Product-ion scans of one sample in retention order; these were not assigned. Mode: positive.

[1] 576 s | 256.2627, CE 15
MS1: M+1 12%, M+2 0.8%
{"Mz": [110.0591, 170.8482, 231.8189, 177.1036, 152.9754, 174.0663, 217.1678, 107.0643, 154.9676, 177.9821], "rel": [100, 93, 86, 83, 79, 76, 72, 66, 66, 55]}

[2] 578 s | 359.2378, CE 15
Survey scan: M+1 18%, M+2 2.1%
{"Mz": [359.2368, 349.0276, 242.0971, 176.9997, 119.0868, 292.1523, 317.2109, 296.2956, 217.0966], "rel": [100, 17, 12, 10, 8, 8, 8, 8, 7]}

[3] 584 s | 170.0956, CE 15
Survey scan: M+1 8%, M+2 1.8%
{"Mz": [123.8782, 153.0708, 145.0882, 151.9756, 128.0944, 170.0955, 146.0544, 106.9621, 109.9227, 141.9591], "rel": [100, 100, 71, 68, 65, 53, 47, 44, 41, 41]}

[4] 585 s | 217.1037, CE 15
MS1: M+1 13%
{"Mz": [155.0760, 131.0730, 128.8320, 181.0316, 135.0991, 133.0882, 177.0924, 217.1016], "rel": [100, 52, 51, 32, 28, 22, 20, 20]}

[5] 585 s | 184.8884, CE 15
{"Mz": [170.0984, 139.0551, 147.0530, 148.0727, 149.0289, 155.0588], "rel": [100, 71, 68, 68, 65, 44]}

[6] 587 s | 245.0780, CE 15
{"Mz": [147.0797, 175.1232, 174.9497, 159.1057, 152.9944, 105.1085, 149.0597, 107.0613, 213.1239], "rel": [100, 97, 88, 62, 59, 58, 53, 47, 41]}

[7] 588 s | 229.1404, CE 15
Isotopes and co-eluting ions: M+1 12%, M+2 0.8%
{"Mz": [229.1380, 120.0293, 118.0818, 210.1463, 175.9298, 197.0854, 204.9841, 166.1932, 224.1040, 136.8240], "rel": [100, 38, 37, 36, 35, 34, 34, 31, 25, 25]}

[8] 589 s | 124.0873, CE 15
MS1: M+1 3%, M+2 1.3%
{"Mz": [124.0875, 109.0786, 105.1343], "rel": [100, 98, 40]}

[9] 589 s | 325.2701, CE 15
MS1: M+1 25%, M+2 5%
{"Mz": [304.6889, 275.1730, 309.0592, 181.0553, 139.0528, 175.1226, 202.0743, 170.0897, 281.2115, 325.2729], "rel": [100, 62, 54, 51, 44, 41, 41, 39, 38, 33]}

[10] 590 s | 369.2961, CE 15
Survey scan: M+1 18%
{"Mz": [146.0398, 369.2946, 358.1761, 268.2666, 184.9786, 201.0472, 147.1176, 219.0786, 355.0694, 311.0816], "rel": [100, 56, 45, 33, 24, 24, 22, 22, 22, 21]}

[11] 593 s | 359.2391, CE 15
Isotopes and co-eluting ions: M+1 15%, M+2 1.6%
{"Mz": [359.2395, 139.0517, 202.9579, 318.2089, 135.1040, 333.0125, 182.8957, 228.1518, 237.7278, 142.0777], "rel": [100, 56, 25, 21, 21, 21, 18, 13, 13, 12]}

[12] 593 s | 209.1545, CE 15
{"Mz": [209.1535, 121.0598, 139.0738, 194.1283, 153.0925], "rel": [100, 50, 42, 39, 35]}

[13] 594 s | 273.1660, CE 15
{"Mz": [107.0872, 233.1693, 105.0726, 226.0756, 145.9554, 134.0969, 273.1654, 141.0687], "rel": [100, 100, 95, 95, 93, 79, 79, 74]}

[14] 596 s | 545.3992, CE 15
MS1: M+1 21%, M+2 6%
{"Mz": [357.3966, 517.2003, 186.9159, 284.8146, 505.4104, 509.0123, 427.4035, 463.1249, 234.0410, 344.1275], "rel": [100, 76, 40, 35, 32, 32, 31, 31, 24, 24]}

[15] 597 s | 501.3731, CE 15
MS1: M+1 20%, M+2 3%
{"Mz": [501.3688, 213.1176, 440.2325, 137.1331, 385.9078, 425.2159, 225.1055, 431.1653, 232.8901], "rel": [100, 54, 42, 36, 26, 25, 24, 22, 20]}

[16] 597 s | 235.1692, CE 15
{"Mz": [175.1254, 121.0273, 180.1095, 137.0820, 121.0315, 111.0805, 190.1583], "rel": [100, 98, 84, 68, 61, 52, 52]}

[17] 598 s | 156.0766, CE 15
{"Mz": [115.0549, 156.0744], "rel": [100, 21]}

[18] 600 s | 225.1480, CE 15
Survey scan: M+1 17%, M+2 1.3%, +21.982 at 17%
{"Mz": [210.1219, 149.0960, 225.1512, 188.9643, 195.1014, 177.0909, 135.1154, 196.1012, 196.1892, 121.0654], "rel": [100, 76, 76, 28, 21, 20, 19, 19, 18, 15]}

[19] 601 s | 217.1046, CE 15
{"Mz": [161.0612, 205.1281, 160.0182, 123.0434], "rel": [100, 90, 77, 52]}

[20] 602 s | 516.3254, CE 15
{"Mz": [408.2113, 393.6885, 194.7877, 346.7878, 243.1558, 398.9292, 307.0913, 216.8361, 316.8181, 402.7632], "rel": [100, 82, 61, 47, 45, 43, 39, 37, 37, 37]}

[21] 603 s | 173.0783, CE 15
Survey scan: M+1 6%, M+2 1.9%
{"Mz": [154.0627, 102.9990, 128.1494, 105.0105, 114.0823, 113.9733, 114.9805, 110.9775, 109.0200, 147.9577], "rel": [100, 88, 88, 85, 77, 62, 58, 50, 48, 48]}

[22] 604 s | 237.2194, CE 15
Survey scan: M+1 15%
{"Mz": [223.2747, 137.0591, 208.2507, 216.8946, 184.0909, 136.0485, 151.0721, 157.0742, 105.0053, 114.9594], "rel": [100, 97, 97, 97, 94, 90, 81, 81, 77, 64]}

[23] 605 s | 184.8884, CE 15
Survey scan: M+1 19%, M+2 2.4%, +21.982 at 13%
{"Mz": [156.4481, 171.0810], "rel": [100, 82]}

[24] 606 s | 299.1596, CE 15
{"Mz": [269.7432, 239.0602, 184.1090, 240.0950, 242.1949, 235.1524, 194.7722, 230.0642, 294.9823], "rel": [100, 87, 68, 61, 61, 58, 52, 45, 45]}

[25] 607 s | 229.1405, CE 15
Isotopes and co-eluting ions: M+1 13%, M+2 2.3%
{"Mz": [109.9696, 157.0715, 132.8833, 197.8333, 161.8063, 126.9916, 201.1219, 213.1700, 120.8395, 201.0752], "rel": [100, 7, 6, 6, 6, 5, 5, 5, 4, 4]}

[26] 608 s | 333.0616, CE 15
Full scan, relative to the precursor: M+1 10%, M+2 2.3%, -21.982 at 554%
{"Mz": [158.1938, 321.6895, 330.0112, 325.0995, 117.9001, 167.8573, 234.1949, 216.8416, 154.0048, 228.9210], "rel": [100, 91, 79, 76, 74, 74, 68, 65, 62, 59]}

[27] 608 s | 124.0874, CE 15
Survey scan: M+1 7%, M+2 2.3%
{"Mz": [117.2886, 124.0851], "rel": [100, 74]}

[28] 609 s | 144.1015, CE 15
{"Mz": [144.1072, 143.0681, 144.0798], "rel": [100, 36, 32]}

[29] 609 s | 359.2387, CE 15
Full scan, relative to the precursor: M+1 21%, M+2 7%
{"Mz": [359.2391, 353.0704, 251.0120, 255.1579, 188.9201, 198.8710, 175.1108, 224.0329, 287.1356, 340.3640], "rel": [100, 29, 22, 19, 18, 17, 16, 16, 15, 15]}

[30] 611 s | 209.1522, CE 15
{"Mz": [209.1500, 171.8816, 169.9439, 169.7891, 123.0537, 198.1122, 142.0270, 183.9820, 144.1829, 201.8094], "rel": [100, 58, 29, 27, 25, 21, 20, 20, 19, 19]}

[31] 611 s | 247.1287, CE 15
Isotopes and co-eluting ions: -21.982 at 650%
{"Mz": [162.9784, 151.1093, 205.0796, 124.0874, 137.0429, 204.1879, 113.9658, 221.2009, 109.1026], "rel": [100, 62, 47, 45, 36, 36, 34, 34, 34]}

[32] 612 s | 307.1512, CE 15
{"Mz": [156.0769, 108.0445, 156.0105, 201.0801, 245.1035, 141.0532, 173.0576, 154.0578, 218.0280, 179.1181], "rel": [100, 60, 36, 23, 22, 17, 14, 13, 8, 6]}

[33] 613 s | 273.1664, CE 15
{"Mz": [124.9458, 159.1179, 188.1429, 217.9123, 176.1416, 215.1285, 266.9105, 100.0772, 196.1683], "rel": [100, 95, 62, 55, 52, 52, 42, 38, 38]}

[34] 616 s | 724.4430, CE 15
{"Mz": [724.4446, 670.5502, 365.3408, 348.2157, 355.0749, 419.3156, 398.8571, 238.7385, 485.1047, 352.8029], "rel": [100, 65, 64, 58, 51, 48, 40, 36, 35, 34]}

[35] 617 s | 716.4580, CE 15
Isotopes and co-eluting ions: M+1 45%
{"Mz": [351.0950, 232.8076, 605.8640, 570.6323, 576.6700, 128.9510, 547.9639, 310.2085, 297.0334, 673.4395], "rel": [100, 89, 89, 86, 86, 78, 78, 73, 70, 68]}

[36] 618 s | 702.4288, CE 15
{"Mz": [536.8045, 657.9241, 579.9629, 315.1810, 675.9288, 628.3982, 465.7131, 594.9610, 659.4742, 463.8136], "rel": [100, 82, 70, 68, 66, 64, 61, 61, 61, 59]}

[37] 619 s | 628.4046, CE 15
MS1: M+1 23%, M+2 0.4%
{"Mz": [628.4041, 586.3068, 613.6550, 371.2523, 469.1319, 360.7014, 359.6734, 348.0048, 432.3061, 535.6966], "rel": [100, 5, 4, 4, 4, 4, 3, 3, 3, 3]}

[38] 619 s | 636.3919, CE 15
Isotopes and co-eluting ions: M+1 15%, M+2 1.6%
{"Mz": [636.3925, 622.0918, 606.8880, 282.1800, 391.0098, 565.9531, 223.9703, 620.6324, 481.7601, 619.8510], "rel": [100, 42, 23, 15, 15, 14, 13, 13, 12, 11]}

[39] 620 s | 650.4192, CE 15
{"Mz": [650.4135, 106.9513, 409.0940, 611.6850, 616.3781, 220.1377, 628.6666, 263.0917, 541.6740, 379.8219], "rel": [100, 76, 54, 45, 44, 42, 38, 35, 35, 32]}

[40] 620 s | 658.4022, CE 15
{"Mz": [584.3704, 505.9034, 496.7011, 510.0237, 644.2703, 559.8680, 497.3253, 434.7685, 639.4088, 523.2432], "rel": [100, 51, 48, 44, 42, 39, 32, 30, 30, 28]}

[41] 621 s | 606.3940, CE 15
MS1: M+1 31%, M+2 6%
{"Mz": [606.3925, 443.7268, 206.9994, 398.2411, 337.1408, 427.1568, 481.0636, 370.2384, 443.9317, 311.0834], "rel": [100, 10, 6, 6, 6, 6, 6, 5, 5, 5]}

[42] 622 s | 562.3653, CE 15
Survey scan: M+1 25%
{"Mz": [562.3653, 241.0018, 341.9360, 345.2393, 305.9587, 241.9535, 333.1827, 418.7122, 220.9378, 462.5469], "rel": [100, 11, 5, 5, 4, 4, 4, 4, 4, 4]}

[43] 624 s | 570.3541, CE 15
{"Mz": [540.3506, 122.9285, 540.8516, 343.1390, 364.9158, 184.8866, 229.9826, 343.0658, 540.6220, 547.5651], "rel": [100, 79, 79, 72, 60, 60, 58, 44, 42, 35]}

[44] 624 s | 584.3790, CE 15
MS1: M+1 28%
{"Mz": [584.3797, 246.9889, 197.1060, 429.7718, 299.1393, 460.9996, 426.3173], "rel": [100, 68, 45, 33, 27, 27, 24]}

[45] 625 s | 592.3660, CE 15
{"Mz": [243.1489, 496.2112, 549.5848, 495.4751, 320.8647, 322.8652, 474.0635, 173.0464, 184.8901, 142.9501], "rel": [100, 86, 71, 69, 63, 63, 63, 57, 54, 43]}

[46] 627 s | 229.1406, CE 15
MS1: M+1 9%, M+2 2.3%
{"Mz": [229.1389, 229.1443, 166.9269, 222.9152, 134.1358, 176.1283, 160.0801, 139.0449, 172.1713, 141.0624], "rel": [100, 33, 19, 15, 12, 12, 12, 11, 10, 10]}

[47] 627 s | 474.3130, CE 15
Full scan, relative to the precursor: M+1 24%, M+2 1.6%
{"Mz": [474.3189, 418.4881, 445.4615, 302.2093, 390.1047, 280.9606, 304.1573, 311.2919, 312.8652, 384.0163], "rel": [100, 59, 59, 52, 47, 44, 44, 44, 44, 44]}

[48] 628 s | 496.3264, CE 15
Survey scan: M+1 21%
{"Mz": [158.9635, 361.2139, 396.9940, 232.8104, 356.9429, 369.0898, 322.0646, 395.9625, 252.0383, 436.1190], "rel": [100, 58, 44, 41, 41, 37, 36, 36, 32, 26]}

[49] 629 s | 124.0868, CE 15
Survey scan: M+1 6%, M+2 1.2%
{"Mz": [124.0854, 120.8492, 124.0899], "rel": [100, 43, 25]}

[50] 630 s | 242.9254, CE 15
{"Mz": [117.0309, 138.0506, 171.8251, 107.9442, 204.8530, 106.8551, 116.8522, 177.1504, 124.0852, 120.9550], "rel": [100, 97, 76, 67, 63, 57, 57, 57, 49, 44]}

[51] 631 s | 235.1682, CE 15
{"Mz": [216.9491, 229.7669, 107.0475, 190.8457, 179.1076, 120.0863, 148.1134, 137.0601, 150.0549, 180.8478], "rel": [100, 77, 75, 68, 61, 58, 54, 47, 44, 44]}

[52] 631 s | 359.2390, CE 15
{"Mz": [359.2406, 168.0063, 315.1249, 203.7921, 223.0658, 213.0288, 216.1261, 340.9588], "rel": [100, 41, 35, 29, 24, 20, 20, 20]}

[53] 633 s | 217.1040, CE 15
{"Mz": [135.0791, 158.0508, 199.0595, 133.0998, 163.0721, 179.1078, 105.0726, 145.0643], "rel": [100, 42, 42, 40, 35, 35, 32, 23]}

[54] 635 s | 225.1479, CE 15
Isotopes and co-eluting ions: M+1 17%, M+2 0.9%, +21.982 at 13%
{"Mz": [225.1480, 105.0345, 195.0984, 142.9667, 196.0912, 122.0364, 120.0420, 212.0347, 149.0968, 107.0849], "rel": [100, 20, 15, 13, 12, 12, 11, 11, 11, 10]}

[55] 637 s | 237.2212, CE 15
{"Mz": [148.0753, 237.2240, 180.0127, 196.1452], "rel": [100, 84, 80, 80]}

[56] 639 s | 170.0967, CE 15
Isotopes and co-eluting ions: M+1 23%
{"Mz": [151.9971, 170.0936, 156.0793, 152.0916, 144.0788, 160.9029], "rel": [100, 88, 72, 70, 53, 35]}

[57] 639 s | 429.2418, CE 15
{"Mz": [311.2913, 311.0789, 257.1129, 307.1909, 158.9648, 232.8822, 408.2989, 223.8367, 161.0965, 345.8178], "rel": [100, 95, 81, 81, 63, 56, 56, 53, 51, 47]}

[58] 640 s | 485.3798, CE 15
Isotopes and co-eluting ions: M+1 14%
{"Mz": [485.3798, 439.2901, 225.0395, 360.7147, 212.0025, 353.1702, 189.9891, 456.5007, 189.0246, 381.2404], "rel": [100, 25, 24, 24, 23, 17, 15, 14, 13, 13]}

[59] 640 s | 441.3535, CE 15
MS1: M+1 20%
{"Mz": [325.2740, 288.8865, 273.0763, 225.9572, 383.7449], "rel": [100, 69, 52, 44, 40]}

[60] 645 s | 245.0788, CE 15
{"Mz": [173.8431, 173.0585, 147.0995, 119.0729, 145.0871, 143.0837, 147.0797, 151.0032], "rel": [100, 90, 84, 84, 68, 68, 64, 45]}

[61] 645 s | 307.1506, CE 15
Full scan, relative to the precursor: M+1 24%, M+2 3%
{"Mz": [156.0762, 154.0631, 173.0584, 245.1043, 125.0583, 108.0438, 218.0221, 116.1197, 170.0612, 154.0575], "rel": [100, 90, 62, 53, 47, 40, 30, 28, 26, 25]}

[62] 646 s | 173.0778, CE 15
{"Mz": [149.9413, 162.8936, 121.9330, 127.0520, 157.9854, 158.0967, 166.9080, 105.9527, 161.0882, 135.1044], "rel": [100, 95, 89, 89, 87, 87, 84, 76, 74, 63]}

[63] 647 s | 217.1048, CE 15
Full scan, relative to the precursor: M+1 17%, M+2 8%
{"Mz": [205.1239, 161.0262, 161.0948, 188.1459, 157.1022, 153.8944, 160.0885, 164.2155, 179.0640, 121.0642], "rel": [100, 84, 81, 68, 65, 59, 54, 53, 43, 38]}

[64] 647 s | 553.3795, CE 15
{"Mz": [290.9107, 175.0813, 419.8542, 320.2706, 370.0086, 501.0999, 506.0729, 343.0739, 449.7296, 478.4307], "rel": [100, 86, 80, 74, 72, 62, 62, 60, 58, 54]}

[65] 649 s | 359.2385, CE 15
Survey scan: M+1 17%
{"Mz": [359.2373, 305.7068, 278.2834, 180.9056, 215.9971, 281.3178, 315.1465, 207.0709, 269.1337, 163.0711], "rel": [100, 49, 40, 26, 25, 24, 23, 22, 19, 17]}

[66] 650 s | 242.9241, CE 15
{"Mz": [132.1183, 215.1860, 145.0617, 138.9420, 144.1025, 108.9933, 240.1861, 126.9154, 144.9938, 175.8468], "rel": [100, 91, 71, 69, 69, 67, 64, 62, 62, 62]}

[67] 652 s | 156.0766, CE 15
{"Mz": [156.0792, 115.0507], "rel": [100, 57]}

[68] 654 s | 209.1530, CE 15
{"Mz": [209.1551, 148.1125, 206.1950, 165.0215, 202.0049, 140.0462, 155.1388, 122.0122, 138.0594, 179.1053], "rel": [100, 59, 48, 44, 44, 43, 38, 36, 25, 24]}

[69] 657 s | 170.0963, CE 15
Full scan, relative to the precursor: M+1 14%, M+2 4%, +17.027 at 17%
{"Mz": [170.0948, 157.0909, 126.8414, 152.8063, 165.8861, 117.1536, 130.0623, 123.0886, 116.0727, 107.9820], "rel": [100, 24, 22, 20, 18, 18, 17, 16, 13, 13]}

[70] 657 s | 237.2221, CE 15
{"Mz": [105.0732, 226.0951, 127.0089, 213.0338, 151.0739, 125.0607, 130.0631, 136.0842, 194.0238, 111.0778], "rel": [100, 86, 63, 51, 47, 45, 43, 43, 33, 31]}

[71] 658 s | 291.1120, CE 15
{"Mz": [245.1067, 219.8798, 250.0468, 107.9846, 252.0274, 143.0339, 176.0860, 269.0494, 129.0217, 233.1522], "rel": [100, 97, 89, 68, 68, 62, 62, 62, 59, 57]}

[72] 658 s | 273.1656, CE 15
{"Mz": [187.0763, 160.9365, 128.0652, 231.1099, 163.0944, 273.1635, 214.1298, 227.0392, 188.0787, 242.1080], "rel": [100, 93, 66, 64, 60, 60, 47, 47, 33, 33]}

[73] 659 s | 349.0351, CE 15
{"Mz": [162.0495, 207.9258, 198.0989, 319.1725, 307.1504], "rel": [100, 72, 42, 42, 39]}

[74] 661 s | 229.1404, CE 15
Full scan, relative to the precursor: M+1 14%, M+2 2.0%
{"Mz": [229.1414, 104.0401, 162.9603, 174.0862, 210.2697, 222.2764, 147.9576, 144.9522, 168.0067, 170.0014], "rel": [100, 21, 19, 19, 17, 12, 9, 9, 9, 9]}

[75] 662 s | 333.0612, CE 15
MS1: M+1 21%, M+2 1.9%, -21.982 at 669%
{"Mz": [147.0657, 303.8678, 293.1478, 333.0594, 304.9692, 208.0028, 241.2735, 280.2282, 235.7634, 250.2090], "rel": [100, 67, 62, 61, 58, 48, 48, 45, 43, 40]}

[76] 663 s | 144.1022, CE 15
{"Mz": [144.0793], "rel": [100]}

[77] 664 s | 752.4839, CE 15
{"Mz": [520.2905, 224.8662, 335.1518, 686.9474, 535.2993, 456.8157, 404.6540, 442.9374, 334.0101, 703.8918], "rel": [100, 73, 73, 62, 61, 59, 56, 50, 47, 42]}

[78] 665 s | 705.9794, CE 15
{"Mz": [664.4296, 674.1710, 422.1686, 459.5618, 669.9896, 500.7253, 312.8721, 483.3281, 379.7371, 248.0701], "rel": [100, 100, 94, 94, 94, 90, 88, 88, 86, 82]}

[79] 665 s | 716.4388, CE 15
{"Mz": [716.4468, 539.1447, 630.3594, 350.2588, 532.9606, 480.0075, 686.7316, 420.0607, 242.9216, 695.2368], "rel": [100, 54, 52, 50, 40, 35, 35, 34, 32, 31]}

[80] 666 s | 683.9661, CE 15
{"Mz": [604.1566, 651.0916, 513.3769, 620.4029, 534.4478, 621.8939, 225.0418, 361.8688, 616.2022, 334.1945], "rel": [100, 80, 70, 67, 61, 61, 56, 56, 47, 45]}

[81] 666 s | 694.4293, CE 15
{"Mz": [694.4266, 350.8901, 455.8659, 339.2025, 520.2547, 311.3069, 687.9335, 460.9195, 576.4211, 174.9398], "rel": [100, 28, 28, 24, 19, 19, 18, 17, 17, 16]}

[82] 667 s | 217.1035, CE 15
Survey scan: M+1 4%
{"Mz": [149.0585, 106.0674, 173.1054, 201.0568, 121.0630, 121.0894, 128.0603, 159.0796, 179.0010, 120.0790], "rel": [100, 97, 91, 74, 69, 63, 60, 51, 51, 51]}

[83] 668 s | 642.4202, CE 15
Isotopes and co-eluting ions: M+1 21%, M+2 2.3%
{"Mz": [642.4210, 374.0025, 637.3713, 169.9336, 515.1706, 513.7203, 550.7889, 486.7039, 226.1638, 239.7762], "rel": [100, 5, 5, 4, 4, 4, 4, 4, 4, 4]}

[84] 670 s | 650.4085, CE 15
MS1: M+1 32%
{"Mz": [548.9798, 548.9412, 184.8895, 362.9326, 242.8488, 106.9515, 518.3347, 242.9271, 174.9380, 294.0802], "rel": [100, 80, 75, 73, 70, 67, 60, 58, 55, 55]}

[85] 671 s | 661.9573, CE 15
{"Mz": [349.0226, 503.0240, 520.2048, 431.9400, 437.9199, 303.0792, 185.9083, 339.1770, 583.3839, 465.3593], "rel": [100, 90, 90, 83, 79, 69, 52, 52, 52, 48]}

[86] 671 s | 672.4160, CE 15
{"Mz": [511.8957, 606.3690, 468.7991, 320.8168, 555.0252, 576.4548, 298.0435, 112.8948, 463.1064, 176.9365], "rel": [100, 54, 46, 40, 34, 34, 32, 31, 31, 28]}

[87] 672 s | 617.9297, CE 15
{"Mz": [575.2671, 576.3945, 300.8181, 552.7759, 310.9407, 434.4647, 133.9800, 492.8791, 393.1605], "rel": [100, 94, 91, 88, 79, 73, 67, 48, 45]}

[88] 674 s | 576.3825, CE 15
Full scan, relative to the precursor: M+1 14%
{"Mz": [300.7779, 533.8896, 457.2830, 406.7019, 540.3826, 299.2412, 458.0173, 400.9821, 252.1941, 256.2385], "rel": [100, 89, 58, 47, 47, 44, 44, 42, 40, 38]}

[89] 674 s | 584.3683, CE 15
{"Mz": [242.9269, 476.8769, 258.9816, 554.3618, 357.8760, 450.9232, 411.3063, 442.1277, 490.9619, 559.9177], "rel": [100, 92, 87, 57, 53, 42, 36, 36, 36, 36]}

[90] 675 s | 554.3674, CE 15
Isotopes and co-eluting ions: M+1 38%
{"Mz": [554.3593, 554.3733, 239.0079, 441.9400, 284.8145, 517.5383, 265.0177, 133.0995, 377.0792, 333.2297], "rel": [100, 92, 62, 43, 39, 39, 31, 30, 28, 26]}

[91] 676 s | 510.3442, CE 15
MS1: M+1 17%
{"Mz": [510.3452, 414.7049, 360.6930, 496.2092, 320.2988, 214.1732, 288.9456, 308.1175, 372.2533, 119.0252], "rel": [100, 23, 20, 20, 19, 18, 17, 17, 17, 16]}

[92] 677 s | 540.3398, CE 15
{"Mz": [369.4502, 423.8219, 494.8143, 533.1368, 425.6538, 427.2415, 472.9219, 378.1626, 536.5687, 372.9612], "rel": [100, 83, 66, 63, 61, 56, 56, 51, 51, 46]}

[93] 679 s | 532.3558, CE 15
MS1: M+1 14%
{"Mz": [429.3230, 154.0627, 242.9252, 376.8825, 383.1598, 222.2456, 360.2470, 133.0869, 192.8786, 329.2382], "rel": [100, 89, 81, 81, 78, 74, 74, 70, 70, 70]}

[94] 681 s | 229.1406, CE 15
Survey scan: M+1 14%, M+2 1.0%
{"Mz": [229.1424, 212.1039, 176.0974, 144.0636, 172.0794, 200.8295, 104.9092, 132.8279, 145.0697, 167.0225], "rel": [100, 20, 19, 16, 15, 13, 13, 12, 12, 12]}

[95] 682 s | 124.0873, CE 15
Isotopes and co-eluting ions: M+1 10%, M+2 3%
{"Mz": [104.0232], "rel": [100]}

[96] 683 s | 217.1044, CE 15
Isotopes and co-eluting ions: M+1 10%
{"Mz": [115.0528, 177.0946, 199.0587, 191.1132, 119.0157], "rel": [100, 73, 60, 58, 55]}

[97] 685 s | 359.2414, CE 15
{"Mz": [359.2397, 225.1461, 119.0858, 271.1668, 175.0448, 327.2237, 193.0180, 160.8692, 100.0336, 181.0793], "rel": [100, 53, 42, 40, 37, 34, 31, 29, 26, 24]}

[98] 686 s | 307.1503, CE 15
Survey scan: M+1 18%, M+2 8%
{"Mz": [156.0774, 108.0434, 218.0229, 245.1053, 173.0554, 108.0481, 156.0091, 156.0547, 302.2426, 228.1505], "rel": [100, 96, 49, 22, 17, 16, 15, 15, 14, 13]}

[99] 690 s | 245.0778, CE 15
{"Mz": [164.0117, 171.1084, 161.1243, 131.0654, 185.0707, 173.1345, 108.0664, 145.0630, 203.1295, 191.1627], "rel": [100, 70, 66, 61, 57, 52, 39, 39, 32, 27]}

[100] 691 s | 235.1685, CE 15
{"Mz": [156.0820, 149.1061, 235.1663, 156.9816], "rel": [100, 91, 86, 82]}

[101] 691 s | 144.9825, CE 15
{"Mz": [104.9334], "rel": [100]}

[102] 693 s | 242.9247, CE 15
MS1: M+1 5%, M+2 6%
{"Mz": [186.1068, 235.2472, 120.0219, 148.0618, 203.0532, 117.0449, 205.1384, 231.0868], "rel": [100, 92, 71, 61, 58, 44, 39, 39]}

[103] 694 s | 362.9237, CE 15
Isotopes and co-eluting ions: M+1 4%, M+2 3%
{"Mz": [205.9760, 170.9259, 222.0771, 253.0201, 295.1831, 201.2013, 242.1568, 265.1331, 206.8956, 327.8041], "rel": [100, 98, 81, 74, 65, 53, 49, 44, 42, 42]}

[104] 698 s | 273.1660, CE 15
{"Mz": [273.1630, 171.1832, 182.0889, 121.0317, 164.0658, 192.0055, 192.8789, 139.0551, 145.0485, 174.0131], "rel": [100, 86, 83, 79, 76, 76, 72, 62, 59, 59]}

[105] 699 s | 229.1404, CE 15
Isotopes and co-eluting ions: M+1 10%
{"Mz": [229.1402, 159.8486, 173.0327, 123.0349, 164.0475, 118.0663, 117.8555, 133.0757, 201.8342, 208.0623], "rel": [100, 32, 24, 22, 22, 21, 21, 19, 19, 18]}

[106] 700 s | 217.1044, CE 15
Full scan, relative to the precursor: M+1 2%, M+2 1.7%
{"Mz": [179.1060, 175.0588, 146.0769, 177.0430, 121.0751, 131.0811, 217.1032, 107.0488, 150.0982, 146.0706], "rel": [100, 69, 64, 58, 56, 52, 48, 48, 46, 42]}

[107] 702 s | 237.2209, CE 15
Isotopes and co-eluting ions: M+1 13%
{"Mz": [224.0585, 123.8365, 218.0803, 124.0504, 138.9129, 193.8646, 237.2248, 225.2300, 158.0432, 193.0184], "rel": [100, 96, 93, 89, 87, 76, 73, 64, 58, 58]}

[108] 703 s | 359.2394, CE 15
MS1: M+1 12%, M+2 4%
{"Mz": [359.2377, 241.0521, 112.9946, 272.8271, 194.0954, 262.8129, 268.2972, 324.8908, 251.0466, 281.2041], "rel": [100, 38, 26, 26, 25, 20, 18, 18, 17, 15]}

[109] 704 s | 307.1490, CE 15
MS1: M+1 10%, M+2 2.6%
{"Mz": [156.0775, 154.0619, 108.0453, 245.1036, 111.0211, 141.0525, 262.1429, 111.0800, 126.0673, 307.1490], "rel": [100, 55, 51, 32, 20, 19, 19, 18, 18, 18]}

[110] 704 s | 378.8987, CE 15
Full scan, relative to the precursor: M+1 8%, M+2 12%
{"Mz": [149.0583, 300.8347, 293.1327, 165.9552, 226.0874, 256.8872, 201.0480, 188.9520, 228.0796], "rel": [100, 63, 57, 45, 43, 43, 37, 31, 29]}

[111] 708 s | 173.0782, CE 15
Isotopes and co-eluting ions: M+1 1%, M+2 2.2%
{"Mz": [144.0858, 144.0553, 159.1026, 148.0741], "rel": [100, 74, 52, 43]}

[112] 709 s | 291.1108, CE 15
{"Mz": [237.1070, 204.0761, 129.0241, 187.0592, 195.1743, 165.0499, 192.0117, 291.1082, 174.0449, 246.2216], "rel": [100, 69, 50, 45, 45, 43, 43, 40, 36, 36]}

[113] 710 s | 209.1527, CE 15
{"Mz": [200.0566, 197.1897, 109.0741, 147.9434, 125.0565, 196.1066, 201.8685, 111.0794, 177.0892, 156.8312], "rel": [100, 91, 82, 77, 52, 50, 46, 45, 43, 41]}

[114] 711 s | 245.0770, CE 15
{"Mz": [166.0749, 231.0847, 135.0541, 172.0509, 215.9488, 235.9439, 133.0697, 189.1503, 130.8903, 178.1205], "rel": [100, 86, 75, 75, 68, 64, 63, 61, 57, 54]}

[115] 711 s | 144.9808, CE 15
{"Mz": [138.1854], "rel": [100]}

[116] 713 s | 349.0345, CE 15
{"Mz": [123.0146, 199.8907, 252.8366, 195.1004, 342.8123, 134.0997, 309.0977, 115.0938, 229.1465, 162.7987], "rel": [100, 83, 77, 69, 66, 63, 63, 60, 60, 57]}

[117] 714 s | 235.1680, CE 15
{"Mz": [217.1179, 161.9966, 131.0814, 205.1233, 179.1052, 235.1691, 135.0252], "rel": [100, 37, 35, 31, 27, 24, 21]}

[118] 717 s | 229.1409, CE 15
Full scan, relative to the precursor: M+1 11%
{"Mz": [229.1418, 204.8671, 176.8658, 181.0656, 201.0658, 151.0396, 139.1630, 141.8978, 133.0020, 187.0469], "rel": [100, 28, 24, 21, 21, 19, 14, 13, 13, 13]}

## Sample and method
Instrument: Waters SYNAPT G2-S
